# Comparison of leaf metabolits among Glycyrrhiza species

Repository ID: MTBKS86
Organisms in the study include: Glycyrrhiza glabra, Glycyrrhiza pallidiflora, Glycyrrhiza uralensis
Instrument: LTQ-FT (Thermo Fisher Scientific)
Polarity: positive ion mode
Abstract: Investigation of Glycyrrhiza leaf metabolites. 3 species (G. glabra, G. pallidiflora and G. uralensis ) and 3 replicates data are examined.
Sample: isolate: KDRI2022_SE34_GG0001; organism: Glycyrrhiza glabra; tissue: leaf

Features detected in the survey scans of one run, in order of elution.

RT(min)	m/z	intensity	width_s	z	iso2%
32.48	235.181	1.3e5	66	-	-
32.48	298.074	4.5e4	7	-	-
32.48	298.076	3.7e4	7	2	-
32.51	298.079	1.2e5	15	-	-
32.51	435.129	1.0e5	9	-	-
32.51	437.144	7.2e4	6	-	-
32.51	380.032	6.5e4	35	1	-
32.51	1213.314	6.5e4	16	1	-
32.51	1017.326	6.3e4	12	1	19
32.51	308.001	5.6e4	15	-	-
32.51	862.351	5.5e4	10	1	-
32.51	261.112	5.5e4	12	-	-
32.51	867.306	3.5e4	10	-	-
32.51	450.112	3.4e4	9	-	-
32.51	287.049	2.9e4	13	-	-
32.51	423.153	2.8e4	10	-	-
32.53	1039.308	8.0e4	12	1	14
32.53	440.179	7.5e4	13	1	-
32.53	825.219	4.0e4	15	2	-
32.56	528.140	4.7e4	16	2	-
32.56	438.148	3.8e4	6	-	-
32.58	435.129	1.4e5	11	1	18
32.58	235.181	1.1e5	6	-	-
32.58	787.194	5.5e4	9	-	-
32.58	772.303	5.0e4	11	1	-
32.58	617.162	4.4e4	19	1	-
32.58	755.277	4.1e4	7	-	-
32.63	1301.339	3.3e4	8	-	-
32.66	1279.357	6.0e4	6	1	-
32.66	659.155	5.0e4	6	2	-
32.66	1124.384	2.8e4	9	1	-
32.66	271.188	2.5e4	13	-	-
32.68	309.998	4.8e4	49	-	-
32.68	707.197	4.4e4	11	1	-
32.68	382.589	4.2e4	8	-	-
32.68	353.580	3.0e4	10	-	-
32.68	579.137	2.6e4	8	-	-
32.71	707.147	1.3e5	11	1	11
32.71	308.001	5.7e4	18	-	-
32.71	342.585	5.5e4	6	2	-
